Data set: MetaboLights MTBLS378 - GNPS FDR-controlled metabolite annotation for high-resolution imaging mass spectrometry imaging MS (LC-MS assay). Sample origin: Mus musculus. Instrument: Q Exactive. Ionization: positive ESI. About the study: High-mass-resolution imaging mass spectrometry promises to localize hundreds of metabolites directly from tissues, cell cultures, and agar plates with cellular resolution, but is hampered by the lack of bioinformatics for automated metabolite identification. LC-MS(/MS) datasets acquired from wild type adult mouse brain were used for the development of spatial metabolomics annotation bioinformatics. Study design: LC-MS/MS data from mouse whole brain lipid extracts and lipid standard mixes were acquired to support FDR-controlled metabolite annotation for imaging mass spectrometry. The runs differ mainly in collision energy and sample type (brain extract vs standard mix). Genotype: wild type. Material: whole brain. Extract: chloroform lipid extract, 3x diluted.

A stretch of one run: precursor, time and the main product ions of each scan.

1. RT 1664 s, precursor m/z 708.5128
100.8995	2
101.0951	2
184.0739	16
184.8049	3
374.9119	3
400.7251	3
464.3875	3
500.8409	3
551.1057	3
551.3304	22
607.3917	83
663.4534	100

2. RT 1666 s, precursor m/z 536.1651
53.0677	3
73.0309	7
149.0453	6
167.0557	14
223.0649	4
239.0962	4
281.0523	13
297.0822	3
299.0620	100
359.0293	17
415.0360	25
431.1116	5
503.1075	25
519.1368	4

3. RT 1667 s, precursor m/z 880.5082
71.0107	39
71.0150	11
184.0748	6
291.2526	5
695.4988	8
723.8895	8
793.4762	100
880.5050	54

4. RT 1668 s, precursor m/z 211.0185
51.9342	2
53.9325	2
70.9841	15
70.9885	16
118.0190	2
149.9964	2
173.0029	58
211.0188	100

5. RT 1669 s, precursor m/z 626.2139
53.0442	4
98.0592	6
121.9702	5
169.0592	5
188.1290	6
223.0634	7
239.2000	5
264.2686	100
299.0605	7
339.2900	6
340.2919	7
355.0692	51
359.0270	6
371.0996	36
428.0417	6
429.0877	10
528.5143	23
550.3292	7

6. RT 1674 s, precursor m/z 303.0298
285.0195	15
286.9987	100
303.0293	43

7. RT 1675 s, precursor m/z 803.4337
184.0731	19
270.8512	2
272.0544	3
304.8194	2
723.9233	3
745.4748	3
767.4575	100

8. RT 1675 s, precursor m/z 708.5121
82.9277	3
184.0738	18
202.8934	3
206.0352	3
346.7538	4
551.3295	28
572.1614	4
607.3909	95
663.4540	100

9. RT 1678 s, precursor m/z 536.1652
101.9077	3
127.8621	3
149.0459	5
167.0552	5
223.0641	4
281.0522	14
297.0820	4
299.0618	100
299.0938	5
359.0284	6
415.0353	31
503.1082	23
519.1396	4

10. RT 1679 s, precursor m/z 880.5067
71.0134	47
184.0737	8
562.4020	5
695.4963	9
723.7351	6
773.5225	6
793.4771	100
880.5058	77

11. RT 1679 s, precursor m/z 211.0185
64.1033	2
72.3575	11
76.1562	2
80.4881	2
102.3559	2
118.3557	2
120.7880	2
149.0593	2
173.0031	48
211.0186	100

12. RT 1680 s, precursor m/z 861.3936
154.9767	5
165.8660	5
184.0737	33
207.9982	23
210.0010	5
249.2207	6
438.3582	6
472.2767	7
506.4040	7
676.6293	28
745.4826	44
767.4581	100
825.4213	44

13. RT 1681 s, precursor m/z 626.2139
59.0084	6
196.9594	7
223.0633	15
264.2686	100
341.7785	6
352.1709	6
355.0704	70
371.1010	53
429.0880	12
528.5108	14

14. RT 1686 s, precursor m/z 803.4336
184.0735	24
289.2396	2
381.8928	3
767.4564	100

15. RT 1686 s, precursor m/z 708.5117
72.1055	15
94.9905	3
109.0557	2
169.0650	3
182.1876	3
184.0739	19
233.0428	3
315.0767	3
551.3289	28
602.6380	3
607.3912	78
663.4549	100

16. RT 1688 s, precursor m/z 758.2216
71.0896	8
71.0928	52
159.8918	5
167.0558	10
184.0734	100
221.0863	5
239.0954	31
281.0514	8
299.0609	90
348.8954	6
355.0698	33
359.0273	48
367.3212	27
369.3315	5
415.0358	28
429.0890	30
431.7202	6
432.7805	7
503.1066	24
527.6536	6
723.8641	10
725.3240	6

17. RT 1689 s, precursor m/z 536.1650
149.0451	5
163.1753	3
167.0565	13
217.0341	4
239.0968	4
281.0517	21
290.7204	4
299.0618	100
359.0298	8
415.0368	34
503.1062	36

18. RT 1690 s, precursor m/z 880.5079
170.1718	3
184.0732	7
191.7911	4
207.9976	4
350.7673	3
568.6841	4
596.3242	4
616.5865	4
695.5020	15
723.8879	4
793.4760	100
862.2455	4
880.5082	53

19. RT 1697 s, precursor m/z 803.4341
109.0807	4
110.0201	3
184.0733	47
233.0989	3
246.1598	4
271.2053	3
292.7671	3
465.3090	4
552.0079	4
723.8382	5
767.4553	100

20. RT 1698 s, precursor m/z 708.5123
128.0838	4
184.0734	36
266.3103	4
317.0000	4
551.3306	22
607.3914	81
663.4541	100

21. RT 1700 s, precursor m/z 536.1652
60.9509	3
86.0584	3
108.1363	3
124.0199	4
149.0450	7
165.9330	3
167.0558	19
223.0645	4
239.0955	5
279.7101	4
281.0511	25
299.0620	100
359.0300	8
385.9322	3
415.0361	30
503.1088	24
519.9529	4

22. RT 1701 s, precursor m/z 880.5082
62.9041	3
86.0966	3
184.0736	34
427.3458	3
695.5085	25
723.8629	6
793.4755	100
880.5099	52

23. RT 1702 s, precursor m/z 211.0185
70.9823	5
70.9863	36
149.0603	5
153.8110	3
154.9935	3
172.7980	3
173.0033	58
189.9484	3
211.0186	100

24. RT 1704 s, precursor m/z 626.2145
72.0545	7
184.0744	9
223.0638	13
264.2682	100
355.0698	66
371.1020	38
374.6533	6
429.0912	8
528.5133	37
596.4377	7

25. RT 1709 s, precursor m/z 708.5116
71.0532	3
85.0534	4
101.9933	4
161.8891	4
184.0734	69
432.2010	5
551.3231	24
607.3911	65
630.0411	5
663.4537	100

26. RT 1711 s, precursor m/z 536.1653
80.9484	4
149.0453	5
167.0556	8
184.0735	8
221.0845	4
230.2522	4
239.0957	6
254.2387	4
281.0519	20
299.0613	100
345.7765	4
359.0291	15
415.0394	33
503.1058	21

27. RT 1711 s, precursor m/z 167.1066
60.9913	4
82.9900	100
84.9607	5
90.9059	4
95.0038	4
101.9988	4
107.0862	6
149.0238	20
149.8552	4
167.1060	9

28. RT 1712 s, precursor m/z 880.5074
71.0146	6
71.0178	34
111.9163	3
159.8484	3
165.0312	3
184.0734	100
185.0773	11
629.3054	4
695.5008	20
723.9460	5
793.4749	77
880.5022	44

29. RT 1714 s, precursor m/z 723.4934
71.0584	3
71.0625	12
120.9663	19
184.0734	33
185.0774	5
603.5349	49
625.5165	100
723.4941	41

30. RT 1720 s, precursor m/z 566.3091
71.6413	13
78.2991	2
184.0734	100
481.8155	3
566.3084	31

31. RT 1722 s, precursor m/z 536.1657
80.9488	4
110.0422	3
149.0459	5
167.0564	7
184.0733	29
235.9717	4
239.0954	4
278.7687	4
281.0533	16
299.0620	100
300.1229	5
359.0291	9
415.0377	34
472.6927	4
503.1084	30
522.6091	4

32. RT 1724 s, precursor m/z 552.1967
50.9461	5
70.9808	67
89.0604	8
181.0715	6
184.0736	100
223.0643	8
239.0956	13
247.2917	5
297.0818	11
337.0326	6
355.0700	41
371.1014	28
429.0876	8
514.4854	6

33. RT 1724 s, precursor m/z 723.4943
71.0579	22
71.0620	4
120.9662	16
184.0734	100
185.0778	11
458.7592	2
603.5356	36
625.5174	81
648.9093	2
723.4999	29

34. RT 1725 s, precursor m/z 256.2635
64.0158	6
91.0395	7
133.0862	8
148.0027	7
221.0851	13
256.2636	100

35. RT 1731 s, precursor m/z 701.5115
155.0102	3
178.8462	2
184.0736	86
184.1351	2
185.0775	6
265.2525	5
337.7120	3
339.2887	10
355.0696	3
522.5302	3
603.5339	100
646.5471	3

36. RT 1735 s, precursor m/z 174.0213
71.0188	100
71.0223	17
90.9484	10
112.0479	14
113.9639	19
118.0692	16
130.0581	12
130.9794	45
132.0663	10
132.9303	44
139.0753	14
148.9899	13
150.9416	21
156.0744	20
156.1021	11
156.1379	10

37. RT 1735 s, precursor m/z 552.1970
79.0862	4
157.1185	4
166.0078	4
184.0734	100
217.7544	5
223.0639	7
239.0953	7
299.0605	6
353.2545	6
355.0690	35
371.1012	23
441.2964	6
545.7159	5
